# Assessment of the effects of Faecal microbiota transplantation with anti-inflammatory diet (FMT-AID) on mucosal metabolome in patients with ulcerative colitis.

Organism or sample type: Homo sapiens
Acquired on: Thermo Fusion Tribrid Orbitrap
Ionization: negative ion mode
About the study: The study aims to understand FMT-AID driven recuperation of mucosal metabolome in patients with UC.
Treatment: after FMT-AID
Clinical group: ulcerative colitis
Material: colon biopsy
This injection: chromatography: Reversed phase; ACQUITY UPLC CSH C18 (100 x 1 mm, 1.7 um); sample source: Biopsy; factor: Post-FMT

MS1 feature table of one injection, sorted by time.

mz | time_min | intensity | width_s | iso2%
260.9164 | 3.44 | 1.6e4 | 71 | -
425.9971 | 3.44 | 1.5e4 | 34 | -
372.9740 | 3.44 | 1.5e4 | 28 | -
325.8624 | 3.44 | 1.2e4 | 62 | -
248.9001 | 3.44 | 1.2e4 | 83 | -
159.8938 | 3.44 | 1.1e4 | 201 | -
428.9584 | 3.44 | 1.1e4 | 66 | -
163.8973 | 3.44 | 1.0e4 | 53 | -
248.0777 | 3.44 | 1.0e4 | 48 | -
369.8612 | 3.44 | 9.3e3 | 59 | -
232.9148 | 3.44 | 9.1e3 | 73 | -
254.9171 | 3.44 | 8.9e3 | 25 | -
103.9201 | 3.44 | 7.4e3 | 96 | -
432.0138 | 3.44 | 7.4e3 | 23 | -
224.9994 | 3.44 | 6.9e3 | 18 | -
268.8686 | 3.44 | 6.8e3 | 16 | -
441.9698 | 3.44 | 6.6e3 | 14 | -
280.9385 | 3.44 | 6.5e3 | 12 | -
424.8181 | 3.44 | 6.3e3 | 12 | -
117.9357 | 3.44 | 5.4e3 | 20 | -
281.0273 | 3.47 | 9.6e4 | 35 | 10
303.9137 | 3.47 | 3.7e4 | 71 | -
383.1146 | 3.47 | 2.3e4 | 9 | -
360.1279 | 3.47 | 1.9e4 | 23 | -
352.8538 | 3.47 | 1.6e4 | 67 | -
119.9468 | 3.47 | 1.6e4 | 57 | -
303.0092 | 3.47 | 1.3e4 | 30 | -
296.9842 | 3.47 | 8.2e3 | 71 | -
299.9192 | 3.47 | 7.1e3 | 20 | -
330.0609 | 3.47 | 6.8e3 | 18 | -
135.0120 | 3.47 | 6.7e3 | 9 | -
129.9756 | 3.50 | 3.5e4 | 92 | -
370.0029 | 3.50 | 1.4e4 | 130 | -
209.9269 | 3.50 | 1.2e4 | 98 | -
202.0722 | 3.50 | 1.2e4 | 98 | -
208.9346 | 3.50 | 1.0e4 | 83 | -
238.9129 | 3.50 | 1.0e4 | 69 | -
539.2838 | 3.50 | 9.6e3 | 9 | -
237.0374 | 3.50 | 8.0e3 | 23 | -
259.9339 | 3.50 | 5.9e3 | 16 | -
194.9243 | 3.53 | 2.3e4 | 71 | -
418.9796 | 3.53 | 2.3e4 | 39 | -
240.0515 | 3.53 | 1.7e4 | 51 | -
197.9024 | 3.53 | 1.2e4 | 69 | -
88.0120 | 3.53 | 9.3e3 | 339 | -
102.9334 | 3.53 | 8.3e3 | 34 | -
244.1192 | 3.53 | 7.5e3 | 12 | -
437.8485 | 3.53 | 6.9e3 | 12 | -
166.0590 | 3.53 | 5.8e3 | 30 | -
194.0459 | 3.53 | 5.8e3 | 14 | -
257.9137 | 3.56 | 2.5e4 | 73 | -
225.8973 | 3.56 | 2.3e4 | 73 | -
426.0224 | 3.56 | 1.3e4 | 196 | -
237.9304 | 3.56 | 9.0e3 | 99 | -
304.0342 | 3.56 | 8.7e3 | 20 | -
174.0020 | 3.56 | 6.7e3 | 34 | -
320.0514 | 3.56 | 6.4e3 | 14 | -
144.0301 | 3.56 | 6.3e3 | 14 | -
311.8336 | 3.56 | 5.9e3 | 25 | -
290.0632 | 3.59 | 7.5e4 | 12 | -
263.0442 | 3.59 | 6.3e4 | 12 | -
202.1085 | 3.59 | 3.4e4 | 23 | -
126.0308 | 3.59 | 1.9e4 | 510 | -
419.9882 | 3.59 | 1.6e4 | 43 | -
377.0410 | 3.59 | 1.4e4 | 64 | -
178.0179 | 3.59 | 8.1e3 | 37 | -
201.0881 | 3.59 | 7.1e3 | 12 | -
227.0675 | 3.62 | 5.9e4 | 12 | -
91.0129 | 3.62 | 3.0e4 | 16 | -
305.0182 | 3.62 | 2.5e4 | 75 | -
265.0413 | 3.62 | 2.4e4 | 12 | -
365.8839 | 3.62 | 2.2e4 | 69 | -
237.0882 | 3.62 | 1.6e4 | 36 | -
200.0564 | 3.62 | 1.6e4 | 46 | -
275.9187 | 3.62 | 1.4e4 | 71 | -
275.8799 | 3.62 | 1.4e4 | 67 | -
181.9951 | 3.62 | 9.1e3 | 80 | -
242.1763 | 3.62 | 8.9e3 | 62 | -
202.0357 | 3.62 | 8.9e3 | 60 | -
161.8940 | 3.62 | 8.7e3 | 71 | -
201.1132 | 3.62 | 6.4e3 | 16 | -
198.0408 | 3.62 | 6.1e3 | 18 | -
135.9019 | 3.62 | 6.0e3 | 21 | -
124.9912 | 3.62 | 6.0e3 | 25 | -
443.8655 | 3.62 | 5.1e3 | 12 | -
148.9389 | 3.62 | 5.0e3 | 32 | -
159.9390 | 3.65 | 3.1e4 | 71 | -
316.9480 | 3.65 | 1.8e4 | 78 | -
236.9274 | 3.65 | 1.3e4 | 108 | -
437.9060 | 3.65 | 8.8e3 | 85 | -
328.9039 | 3.65 | 7.9e3 | 57 | -
196.0616 | 3.65 | 6.0e3 | 11 | -
91.0990 | 3.65 | 5.8e3 | 16 | -
376.1363 | 3.68 | 1.6e4 | 11 | -
391.0163 | 3.68 | 1.4e4 | 34 | -
221.0820 | 3.68 | 6.8e3 | 27 | -
286.9085 | 3.68 | 6.4e3 | 28 | -
169.0506 | 3.68 | 5.3e3 | 14 | -
191.0561 | 3.71 | 1.0e5 | 12 | -
194.0129 | 3.71 | 4.1e4 | 160 | -
371.9012 | 3.71 | 1.9e4 | 69 | -
429.1266 | 3.71 | 1.8e4 | 11 | -
100.0038 | 3.71 | 6.3e3 | 21 | -
266.0897 | 3.74 | 5.9e4 | 11 | -
99.0086 | 3.74 | 5.6e4 | 21 | -
91.0132 | 3.74 | 3.8e4 | 23 | -
262.1298 | 3.74 | 3.6e4 | 18 | -
146.9232 | 3.74 | 2.1e4 | 23 | -
259.0437 | 3.74 | 1.9e4 | 12 | -
363.0350 | 3.74 | 1.3e4 | 37 | -
166.9243 | 3.74 | 1.1e4 | 87 | -
322.8870 | 3.74 | 8.1e3 | 32 | -
159.1026 | 3.74 | 7.0e3 | 37 | -
240.9030 | 3.74 | 5.8e3 | 11 | -
168.9906 | 3.74 | 5.2e3 | 12 | -
160.0614 | 3.77 | 2.6e4 | 11 | -
411.0121 | 3.77 | 1.6e4 | 9 | -
418.0972 | 3.77 | 1.5e4 | 82 | -
394.0887 | 3.77 | 1.1e4 | 53 | -
183.0663 | 3.77 | 6.0e3 | 14 | -
430.0386 | 3.77 | 5.7e3 | 9 | -
134.0471 | 3.80 | 7.3e4 | 20 | -
379.0567 | 3.80 | 3.2e4 | 39 | -
384.0328 | 3.80 | 3.1e4 | 20 | -
260.0235 | 3.80 | 2.6e4 | 30 | -
90.9946 | 3.80 | 2.5e4 | 11 | -
324.0321 | 3.80 | 2.1e4 | 53 | -
347.0400 | 3.80 | 2.1e4 | 69 | -
356.1213 | 3.80 | 1.9e4 | 11 | -
534.1705 | 3.80 | 1.6e4 | 9 | -
313.0924 | 3.80 | 1.4e4 | 12 | -
319.0661 | 3.80 | 1.3e4 | 7 | -
397.1731 | 3.80 | 1.2e4 | 7 | -
112.9876 | 3.80 | 9.3e3 | 16 | -
137.0355 | 3.80 | 8.0e3 | 28 | -
588.0756 | 3.80 | 6.1e3 | 16 | -
317.0992 | 3.83 | 3.1e4 | 11 | -
315.0836 | 3.83 | 1.7e4 | 7 | -
208.0180 | 3.83 | 1.1e4 | 103 | -
153.0191 | 3.83 | 9.8e3 | 130 | -
330.0469 | 3.83 | 9.1e3 | 18 | -
112.0039 | 3.83 | 8.0e3 | 107 | -
139.0399 | 3.83 | 7.3e3 | 35 | -
145.0505 | 3.86 | 6.6e4 | 27 | -
90.9939 | 3.86 | 4.2e4 | 11 | -
544.2375 | 3.86 | 1.9e4 | 11 | -
568.3104 | 3.86 | 1.4e4 | 36 | -
182.0458 | 3.86 | 1.1e4 | 66 | -
533.0065 | 3.86 | 1.1e4 | 20 | -
714.3800 | 3.86 | 1.0e4 | 7 | -
177.0768 | 3.86 | 8.1e3 | 7 | -
501.9659 | 3.86 | 7.9e3 | 12 | -
127.0035 | 3.86 | 7.8e3 | 51 | -
139.0148 | 3.86 | 6.2e3 | 20 | -
403.0485 | 3.89 | 9.5e4 | 18 | -
548.1039 | 3.89 | 7.8e4 | 9 | -
267.0256 | 3.89 | 4.8e4 | 11 | -
267.0804 | 3.89 | 4.4e4 | 12 | -
465.0190 | 3.89 | 2.9e4 | 16 | -
479.9836 | 3.89 | 2.8e4 | 12 | -
461.9786 | 3.89 | 2.4e4 | 16 | -
343.1625 | 3.89 | 2.4e4 | 11 | -
352.0513 | 3.89 | 2.0e4 | 14 | -
387.0230 | 3.89 | 2.0e4 | 16 | -
471.0360 | 3.89 | 1.5e4 | 16 | -
327.0295 | 3.89 | 1.4e4 | 20 | -
245.0602 | 3.89 | 1.3e4 | 16 | -
363.0480 | 3.89 | 8.0e3 | 16 | -
401.9672 | 3.89 | 7.5e3 | 11 | -
365.0410 | 3.92 | 8.3e4 | 12 | -
385.0095 | 3.92 | 7.0e4 | 12 | -
365.0505 | 3.92 | 6.3e4 | 12 | -
135.0310 | 3.92 | 5.4e4 | 18 | -
366.9988 | 3.92 | 4.5e4 | 12 | -
325.0323 | 3.92 | 3.6e4 | 16 | -
619.1071 | 3.92 | 3.3e4 | 9 | -
451.1208 | 3.92 | 3.2e4 | 16 | -
625.1241 | 3.92 | 3.2e4 | 9 | -
630.1319 | 3.92 | 3.0e4 | 12 | -
571.1313 | 3.92 | 2.9e4 | 9 | -
588.0654 | 3.92 | 2.5e4 | 7 | -
173.0090 | 3.92 | 2.3e4 | 18 | -
66.7682 | 3.92 | 2.2e4 | 12 | -
343.0897 | 3.92 | 2.2e4 | 11 | -
415.0043 | 3.92 | 2.1e4 | 12 | -
351.0350 | 3.92 | 2.1e4 | 12 | -
409.9805 | 3.92 | 1.6e4 | 12 | -
614.1370 | 3.92 | 1.5e4 | 11 | -
326.0567 | 3.92 | 1.5e4 | 11 | -
336.0583 | 3.92 | 1.3e4 | 9 | -
66.7688 | 3.92 | 1.2e4 | 9 | -
387.0323 | 3.92 | 1.1e4 | 12 | -
381.0664 | 3.92 | 8.7e3 | 9 | -
399.1159 | 3.95 | 8.7e4 | 9 | -
313.0395 | 3.95 | 7.8e4 | 9 | -
267.0669 | 3.95 | 5.6e4 | 9 | -
313.0791 | 3.95 | 5.4e4 | 12 | -
596.1711 | 3.95 | 5.3e4 | 9 | -
428.0883 | 3.95 | 5.3e4 | 12 | -
572.1472 | 3.95 | 4.2e4 | 9 | -
